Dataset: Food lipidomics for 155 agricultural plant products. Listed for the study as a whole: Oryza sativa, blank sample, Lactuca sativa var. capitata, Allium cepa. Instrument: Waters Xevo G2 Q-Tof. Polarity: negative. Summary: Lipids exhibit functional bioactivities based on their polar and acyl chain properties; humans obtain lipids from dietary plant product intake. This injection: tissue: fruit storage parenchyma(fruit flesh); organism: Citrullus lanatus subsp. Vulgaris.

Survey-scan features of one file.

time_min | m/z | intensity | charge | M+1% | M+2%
10.87 | 320.7124 | 5.4e2 | - | - | -
10.87 | 150.0697 | 1.8e2 | - | - | -
10.87 | 324.7140 | 3.9e2 | - | - | -
10.87 | 695.4629 | 1.7e2 | - | - | -
10.88 | 119.9479 | 2.0e2 | - | - | -
10.89 | 158.9755 | 4.4e2 | - | - | -
10.89 | 123.0590 | 2.3e2 | - | - | -
10.89 | 106.0401 | 2.8e2 | - | - | -
10.90 | 243.9037 | 3.4e2 | - | - | -
10.90 | 199.8047 | 3.3e2 | - | - | -
10.90 | 106.0439 | 1.6e2 | - | - | -
10.91 | 201.9566 | 2.3e2 | - | - | -
10.91 | 107.0251 | 1.7e2 | - | - | -
10.92 | 142.8821 | 3.6e2 | - | - | -
10.93 | 187.9378 | 1.8e2 | - | - | -
10.93 | 671.4618 | 4.6e2 | - | - | -
10.93 | 127.0536 | 1.9e2 | - | - | -
10.94 | 100.9363 | 3.6e2 | - | - | -
10.94 | 223.8400 | 2.8e2 | - | - | -
10.94 | 288.7536 | 1.9e2 | - | - | -
10.94 | 142.8853 | 4.2e2 | - | - | -
10.95 | 219.8475 | 3.8e2 | - | - | -
10.95 | 124.0494 | 3.1e2 | - | - | -
10.95 | 261.8915 | 2.2e2 | - | - | -
10.96 | 322.7189 | 4.2e2 | - | - | -
10.96 | 136.0543 | 2.1e2 | - | - | -
10.96 | 189.8628 | 3.8e2 | - | - | -
10.97 | 195.8107 | 4.8e2 | - | - | -
10.97 | 134.0431 | 3.6e2 | - | - | -
10.97 | 324.7128 | 2.5e2 | - | - | -
10.97 | 697.4752 | 2.0e2 | - | - | -
10.98 | 136.0491 | 3.8e2 | - | - | -
10.98 | 673.4790 | 2.4e2 | - | - | -
10.99 | 492.1151 | 1.5e2 | - | - | -
10.99 | 318.7152 | 2.7e2 | - | - | -
11.00 | 199.8094 | 2.7e2 | - | - | -
11.00 | 671.4703 | 2.4e2 | - | - | -
11.00 | 257.8208 | 1.8e2 | - | - | -
11.00 | 197.8074 | 5.0e2 | - | - | -
11.00 | 148.0511 | 1.7e2 | - | - | -
11.00 | 324.7192 | 1.6e2 | - | - | -
11.01 | 157.9343 | 3.1e2 | - | - | -
11.01 | 130.9930 | 2.0e2 | - | - | -
11.01 | 344.1905 | 2.1e2 | - | - | -
11.02 | 243.9018 | 3.0e2 | - | - | -
11.03 | 146.9629 | 3.0e2 | - | - | -
11.03 | 669.4422 | 2.4e2 | - | - | -
11.03 | 127.0524 | 1.7e2 | - | - | -
11.04 | 485.2838 | 1.7e2 | - | - | -
11.04 | 221.8414 | 5.3e2 | - | - | -
11.04 | 756.4197 | 3.4e2 | - | - | -
11.04 | 695.4547 | 1.8e2 | - | - | -
11.05 | 195.8102 | 4.8e2 | - | - | -
11.05 | 257.8184 | 2.7e2 | - | - | -
11.05 | 322.7098 | 4.5e2 | - | - | -
11.05 | 430.6407 | 1.6e2 | - | - | -
11.06 | 432.6238 | 2.8e2 | - | - | -
11.06 | 255.8260 | 1.6e2 | - | - | -
11.06 | 144.8826 | 5.0e2 | - | - | -
11.06 | 110.0362 | 1.7e2 | - | - | -
11.07 | 322.7205 | 5.0e2 | - | - | -
11.07 | 124.0574 | 2.2e2 | - | - | -
11.07 | 199.8046 | 2.2e2 | - | - | -
11.07 | 189.8633 | 1.7e2 | - | - | -
11.08 | 182.8382 | 2.3e2 | - | - | -
11.08 | 299.2013 | 5.4e2 | - | - | -
11.08 | 197.8080 | 5.2e2 | - | - | -
11.08 | 195.8146 | 4.2e2 | - | - | -
11.09 | 324.7126 | 2.5e2 | - | - | -
11.09 | 319.2291 | 1.7e2 | - | - | -
11.09 | 121.0461 | 1.5e2 | - | - | -
11.10 | 136.0525 | 2.0e2 | - | - | -
11.10 | 201.9580 | 2.2e2 | - | - | -
11.11 | 130.0430 | 3.0e2 | - | - | -
11.12 | 123.0578 | 3.0e2 | - | - | -
11.12 | 187.9443 | 2.2e2 | - | - | -
11.12 | 124.0526 | 2.0e2 | - | - | -
11.12 | 318.7201 | 1.6e2 | - | - | -
11.13 | 322.7148 | 5.4e2 | - | - | -
11.13 | 142.8824 | 3.9e2 | - | - | -
11.13 | 199.8072 | 2.3e2 | - | - | -
11.13 | 122.0406 | 1.7e2 | - | - | -
11.14 | 137.0102 | 1.8e2 | - | - | -
11.15 | 300.2058 | 1.6e2 | - | - | -
11.15 | 119.9493 | 1.7e2 | - | - | -
11.16 | 100.9352 | 4.0e2 | - | - | -
11.16 | 142.8829 | 3.3e2 | - | - | -
11.17 | 195.8125 | 4.2e2 | - | - | -
11.18 | 120.0589 | 1.5e2 | - | - | -
11.19 | 162.8377 | 1.5e2 | - | - | -
11.19 | 243.8991 | 3.6e2 | - | - | -
11.19 | 157.9334 | 1.8e2 | - | - | -
11.19 | 134.0409 | 1.5e2 | - | - | -
11.20 | 318.7142 | 1.9e2 | - | - | -
11.20 | 695.4616 | 2.5e2 | - | - | -
11.20 | 182.8429 | 1.8e2 | - | - | -
11.21 | 195.8120 | 3.4e2 | - | - | -
11.21 | 199.8111 | 1.7e2 | - | - | -
11.22 | 320.7175 | 5.0e2 | - | - | -
11.22 | 257.8176 | 3.5e2 | - | - | -
11.22 | 148.0534 | 2.1e2 | - | - | -
11.22 | 159.8957 | 1.6e2 | - | - | -
11.22 | 110.0408 | 1.5e2 | - | - | -
11.22 | 180.8605 | 2.1e2 | - | - | -
11.22 | 134.8935 | 1.5e2 | - | - | -
11.23 | 299.2047 | 5.1e2 | - | - | -
11.23 | 134.0361 | 2.5e2 | - | - | -
11.24 | 158.9772 | 3.9e2 | - | - | -
11.24 | 195.8078 | 3.5e2 | - | - | -
11.24 | 182.8385 | 2.8e2 | - | - | -
11.24 | 119.9449 | 2.6e2 | - | - | -
11.24 | 144.8815 | 4.2e2 | - | - | -
11.24 | 671.4528 | 1.8e2 | - | - | -
11.24 | 100.9348 | 4.5e2 | - | - | -
11.24 | 300.2083 | 2.2e2 | - | - | -
11.25 | 219.8443 | 4.4e2 | - | - | -
11.25 | 181.9407 | 2.2e2 | - | - | -
11.25 | 255.8232 | 1.9e2 | - | - | -
11.25 | 485.2829 | 1.7e2 | - | - | -
11.25 | 199.8048 | 2.0e2 | - | - | -
11.25 | 123.0527 | 1.8e2 | - | - | -
11.26 | 322.7131 | 4.2e2 | - | - | -
11.26 | 136.0516 | 2.2e2 | - | - | -
11.27 | 142.8810 | 2.2e2 | - | - | -
11.27 | 492.1102 | 2.0e2 | - | - | -
11.27 | 100.9330 | 3.2e2 | - | - | -
11.27 | 137.0339 | 1.5e2 | - | - | -
11.27 | 162.8906 | 1.9e2 | - | - | -
11.28 | 197.8104 | 4.8e2 | - | - | -
11.28 | 144.8811 | 4.2e2 | - | - | -
11.28 | 107.0259 | 3.4e2 | - | - | -
11.28 | 158.9726 | 3.0e2 | - | - | -
11.28 | 318.7134 | 1.6e2 | - | - | -
11.30 | 219.8490 | 3.1e2 | - | - | -
11.30 | 199.8095 | 2.1e2 | - | - | -
11.30 | 122.0395 | 1.7e2 | - | - | -
11.31 | 195.8133 | 4.0e2 | - | - | -
11.31 | 164.8895 | 3.7e2 | - | - | -
11.31 | 322.7168 | 3.2e2 | - | - | -
11.31 | 671.4596 | 2.5e2 | - | - | -
11.32 | 106.0432 | 2.0e2 | - | - | -
11.34 | 324.7169 | 2.5e2 | - | - | -
11.34 | 158.9780 | 3.2e2 | - | - | -
11.34 | 144.8833 | 3.1e2 | - | - | -
11.34 | 123.0588 | 2.2e2 | - | - | -
11.34 | 144.8777 | 4.1e2 | - | - | -
11.34 | 136.0514 | 2.2e2 | - | - | -
11.35 | 136.0544 | 1.5e2 | - | - | -
11.35 | 199.8094 | 2.7e2 | - | - | -
11.35 | 110.0405 | 1.5e2 | - | - | -
11.36 | 243.8974 | 3.1e2 | - | - | -
11.36 | 187.9446 | 2.1e2 | - | - | -
11.36 | 191.8574 | 1.9e2 | - | - | -
11.36 | 204.9375 | 1.8e2 | - | - | -
11.36 | 669.4474 | 3.0e2 | - | - | -
11.36 | 157.0486 | 2.6e2 | - | - | -
11.37 | 157.9320 | 3.1e2 | - | - | -
11.38 | 106.0404 | 3.1e2 | - | - | -
11.38 | 255.8273 | 2.4e2 | - | - | -
11.38 | 162.8420 | 1.8e2 | - | - | -
11.39 | 137.0364 | 2.9e2 | - | - | -
11.39 | 134.0385 | 2.2e2 | - | - | -
11.39 | 322.7140 | 4.0e2 | - | - | -
11.40 | 144.8839 | 4.4e2 | - | - | -
11.40 | 231.9350 | 2.5e2 | - | - | -
11.40 | 169.8772 | 1.9e2 | - | - | -
11.40 | 197.8082 | 5.5e2 | - | - | -
11.40 | 150.0672 | 1.8e2 | - | - | -
11.41 | 123.0566 | 2.3e2 | - | - | -
11.41 | 215.9297 | 1.5e2 | - | - | -
11.41 | 255.8203 | 2.1e2 | - | - | -
11.42 | 144.8808 | 4.1e2 | - | - | -
11.42 | 201.9585 | 2.6e2 | - | - | -
11.42 | 110.0362 | 1.9e2 | - | - | -
11.43 | 100.9348 | 4.3e2 | - | - | -
11.43 | 199.8030 | 3.8e2 | - | - | -
11.44 | 106.0408 | 2.3e2 | - | - | -
11.44 | 119.9467 | 2.2e2 | - | - | -
11.44 | 219.8481 | 3.4e2 | - | - | -
11.44 | 187.9401 | 2.3e2 | - | - | -
11.45 | 492.1114 | 3.0e2 | - | - | -
11.45 | 142.8809 | 3.5e2 | - | - | -
11.45 | 100.9312 | 2.7e2 | - | - | -
11.46 | 257.8162 | 2.2e2 | - | - | -
11.47 | 146.9660 | 4.2e2 | - | - | -
11.47 | 318.7209 | 2.2e2 | - | - | -
11.47 | 669.4475 | 2.2e2 | - | - | -
11.48 | 322.7164 | 2.9e2 | - | - | -
11.49 | 697.4750 | 1.6e2 | - | - | -
11.49 | 324.7158 | 2.9e2 | - | - | -
11.49 | 106.0419 | 2.3e2 | - | - | -
11.50 | 127.0538 | 1.9e2 | - | - | -
11.50 | 257.8239 | 1.7e2 | - | - | -
11.50 | 122.0301 | 2.4e2 | - | - | -
11.51 | 159.8962 | 1.8e2 | - | - | -
11.51 | 255.8265 | 2.5e2 | - | - | -
11.51 | 150.0726 | 2.0e2 | - | - | -
11.52 | 485.2819 | 1.6e2 | - | - | -
11.53 | 671.4673 | 2.4e2 | - | - | -
11.53 | 195.8118 | 5.5e2 | - | - | -
